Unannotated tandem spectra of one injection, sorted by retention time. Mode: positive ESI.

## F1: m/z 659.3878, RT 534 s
#mass/charge|INTENSITY
539.4268|100.0
540.4288|58.6
285.2420|50.6
394.2189|45.1
495.3663|42.2
639.4108|27.9
209.1268|23.4
335.2625|23.1
499.3474|21.6
429.2116|21.1
643.3886|18.9
496.3643|16.8
481.3855|15.1
269.1711|14.4
239.1280|14.2
151.0733|13.0
128.0594|12.8
135.1252|12.8
383.3283|12.8
532.9439|12.8
193.1223|12.4
343.2151|12.4
640.4418|12.4
173.1556|12.1
643.4422|12.1
163.1557|11.9
474.3356|11.9
314.2148|11.7
353.6859|11.7
111.1171|11.5
130.0716|11.5
153.1303|11.5
165.0833|11.5
479.2944|11.5
272.1738|11.2
243.1572|11.0

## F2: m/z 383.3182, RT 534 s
#mass/charge|INTENSITY
383.3154|100.0
313.2047|13.6
172.1201|8.6
300.1990|8.4
315.1998|8.2
295.1950|8.1
296.1896|7.4
331.2146|7.2
175.1465|6.9
325.2253|6.9
381.3513|6.7
255.1605|6.6
314.2149|6.6
334.2422|6.6
302.2094|6.4
329.1313|6.2
311.2617|5.8
342.2447|3.9

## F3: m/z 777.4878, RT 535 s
#mass/charge|INTENSITY
469.2763|100.0
470.2789|18.3
331.1870|17.8
549.2673|13.7
285.2419|10.3
243.0811|10.1
211.2016|9.5
550.2703|8.5
553.3018|6.8
335.2206|6.7
615.4192|6.4
381.2190|5.5
447.2906|4.9
679.3971|4.9
129.0523|4.8
291.1810|4.7
573.4225|4.4
619.4532|3.9
718.4277|3.9
332.1854|3.9
551.2733|3.9
158.1156|3.8
381.2812|3.8
583.4284|3.8
158.9727|3.5
471.2758|3.5
183.0945|3.4
253.0284|3.4
303.1441|3.4
695.4283|3.4
696.0364|3.4
160.0838|3.4
212.2061|3.3
311.2580|3.3
472.2396|3.3
187.1483|3.2

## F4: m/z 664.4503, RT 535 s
#mass/charge|INTENSITY
394.2200|100.0
395.2245|47.4
297.1663|39.4
408.2696|27.7
176.0690|23.2
522.3358|18.1
661.3903|15.6
661.4703|15.2
298.1688|11.1
662.4382|11.1
351.2643|10.1
662.4984|10.0
487.3539|9.0
105.0691|8.8
430.7301|8.5
179.1411|8.4
601.4197|8.4
93.0676|8.2
227.1302|8.2
292.1259|8.2
262.9283|8.0
302.2127|8.0
493.3345|8.0
80.8783|7.8
147.0831|7.8
607.3844|7.8
187.1117|7.7
197.1150|7.7
331.2070|7.7
384.1625|7.7
363.9362|7.5
409.2816|7.5
461.7923|7.4
505.3925|7.4
615.4702|7.4
329.1311|7.3

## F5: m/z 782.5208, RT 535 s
#mass/charge|INTENSITY
779.4833|100.0
782.5096|98.6
778.4772|86.4
469.2771|73.4
780.4885|60.6
335.2193|30.9
535.2856|18.0
553.2944|17.7
492.2772|16.7
273.1867|16.5
97.0297|15.8
619.4612|14.4
285.2359|14.1
491.2553|14.1
550.2718|12.9
197.1318|11.5
472.2915|11.5
778.5699|11.5
297.1424|11.2
601.4539|11.2
404.2951|11.0
603.4556|11.0
212.2032|10.8
317.2147|10.7
397.2111|10.7
620.4677|10.7
554.3004|10.3
111.0436|10.1
155.0845|10.1
315.0972|10.0
651.8752|10.0
305.1991|9.8
519.2894|9.8
628.2653|9.8
291.1845|9.6
155.0672|9.4

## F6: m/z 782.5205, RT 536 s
#mass/charge|INTENSITY
778.4785|100.0
779.4857|77.0
780.4947|60.6
469.2765|55.2
782.5116|55.2
573.4129|33.4
470.2836|30.1
491.2603|29.2
335.2268|19.9
471.2760|19.9
471.2830|19.4
313.2698|17.8
735.4520|17.8
603.4683|17.5
369.2528|16.1
147.0840|15.9
272.1725|15.9
401.2042|15.9
244.0925|15.4
553.2988|15.4
598.4129|15.4
620.4882|15.2
121.0609|14.7
285.2485|14.7
447.2899|14.2
135.1114|13.7
616.4313|13.5
336.2140|13.3
758.9658|13.0
335.2986|12.8
689.8290|12.8
185.1338|12.6
289.1811|12.6
135.1346|12.3
332.1935|12.3
365.2448|12.3

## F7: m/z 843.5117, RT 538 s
#mass/charge|INTENSITY
807.5245|100.0
808.5325|44.2
497.3050|40.6
839.5066|21.5
777.4767|19.1
809.5310|12.7
552.2847|12.2
551.2914|12.0
840.5152|11.0
651.3575|10.5
841.5257|10.2
576.4085|9.3
595.3054|8.4
779.4954|8.4
789.5224|8.1
333.2017|7.8
573.3817|7.6
827.5690|7.5
230.9891|7.4
269.1026|7.4
498.3144|7.4
841.6151|7.2
203.0468|7.0
469.2767|7.0
390.7641|6.9
633.3997|6.8
491.2285|6.7
266.2112|6.6
605.4742|6.6
135.1252|6.3
374.2488|6.3
477.3227|6.3
321.1714|6.2
199.0601|6.1
107.0862|6.0
207.1284|6.0

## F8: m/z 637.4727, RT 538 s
#mass/charge|INTENSITY
593.4409|100.0
594.4453|97.4
557.4398|87.4
362.9386|49.0
465.1176|45.7
172.1044|42.4
333.2242|42.4
635.3845|40.4
225.1252|37.8
612.4476|37.1
635.0989|35.8
211.2101|35.1
554.2987|35.1
625.3956|35.1
226.9445|33.8
415.2621|33.8
354.2064|33.1
438.2019|33.1
560.4353|33.1
619.4767|33.1
413.2104|32.5
421.2578|32.5
634.7479|31.8
281.1483|31.1
306.1876|31.1
557.7999|31.1
155.1417|29.1
363.1776|29.1
464.5169|29.1
340.2511|28.5
353.1546|28.5
579.3928|28.5
623.4261|28.5
521.3510|27.2
527.3258|27.2
621.1671|27.2

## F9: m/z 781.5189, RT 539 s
#mass/charge|INTENSITY
469.2778|100.0
779.4850|83.3
470.2852|77.8
778.4724|77.6
553.3010|58.5
777.4778|45.4
313.2727|44.0
353.2813|28.4
335.2304|26.2
285.2438|24.2
573.4057|24.2
211.2060|23.5
641.3696|23.0
125.0902|22.7
121.1001|21.5
621.4781|21.5
471.2797|21.0
603.4619|21.0
619.4490|20.7
535.2921|19.0
332.1855|18.3
604.4708|17.3
115.0728|16.8
133.1013|16.6
480.7329|16.6
554.2933|16.6
257.2565|16.3
321.1781|16.3
311.2587|16.1
511.2474|15.8
601.4538|15.8
363.3250|15.6
447.3268|15.6
183.0594|14.8
302.1918|14.6
336.2321|14.6

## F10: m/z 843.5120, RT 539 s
#mass/charge|INTENSITY
807.5225|100.0
808.5241|50.0
497.3092|24.5
333.1996|12.8
809.5280|12.3
551.2867|10.5
777.4773|10.4
499.3136|9.7
840.5116|9.4
475.3228|8.8
839.5200|8.4
301.2100|7.3
808.6052|7.2
841.5485|7.2
789.5018|6.6
203.0494|6.4
564.4751|6.3
514.3798|6.2
841.5098|6.2
575.3851|5.9
365.2357|5.8
569.2612|5.8
248.2044|5.4
499.2446|5.4
627.6815|5.4
744.0148|5.4
782.5244|5.4
448.8140|5.3
161.1305|5.2
765.4922|5.2
807.0552|5.2
807.6572|5.2
680.4158|5.1
107.0820|4.9
432.2182|4.9
575.4326|4.9

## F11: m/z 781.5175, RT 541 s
#mass/charge|INTENSITY
781.5060|100.0
779.4857|21.2
469.2758|13.0
470.2777|8.5
778.4786|7.5
601.4448|7.1
603.4587|6.9
777.4760|5.4
285.2431|4.8
604.4573|3.9
553.2962|3.8
312.2556|3.7
313.2719|3.6
667.4043|3.3
335.2233|3.2
605.4713|3.0
619.4572|3.0
622.4792|2.9
551.2745|2.8
363.2123|2.7
367.2236|2.7
167.1093|2.7
501.2696|2.6
519.2657|2.5
147.0853|2.5
244.1664|2.5
541.2917|2.5
772.4622|2.4
185.0493|2.3
343.2748|2.3
429.2190|2.3
764.4896|2.3
231.1731|2.3
286.6945|2.3
646.8380|2.3
679.9150|2.3

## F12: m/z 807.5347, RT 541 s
#mass/charge|INTENSITY
805.4995|100.0
497.3090|75.9
313.2763|52.2
333.2020|44.2
803.4896|38.9
551.2791|35.6
804.4952|34.7
498.3177|21.9
469.2813|21.0
314.2831|19.5
786.4808|17.7
620.3582|15.5
184.1191|15.0
552.2855|15.0
389.1361|14.6
284.0552|13.7
560.4576|13.7
147.1215|13.5
301.0935|13.3
528.3809|13.3
605.4835|13.0
335.2033|12.8
381.1563|12.8
803.6204|12.6
274.1008|12.4
508.7658|11.9
591.3190|11.9
770.4334|11.9
356.6746|11.7
549.2623|11.7
795.2131|11.7
804.5812|11.7
145.0934|11.5
675.4178|11.5
803.3383|11.5
423.2690|11.3

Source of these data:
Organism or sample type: Cyanobacteria
Instrument: maXis
Preparation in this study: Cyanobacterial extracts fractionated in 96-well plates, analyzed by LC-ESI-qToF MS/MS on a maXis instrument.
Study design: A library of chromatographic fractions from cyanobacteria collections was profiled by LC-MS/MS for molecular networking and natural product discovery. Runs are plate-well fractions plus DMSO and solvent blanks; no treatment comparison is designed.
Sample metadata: method: LC-ESI-qToF MS/MS, maXis
Study: Cyanobacteria
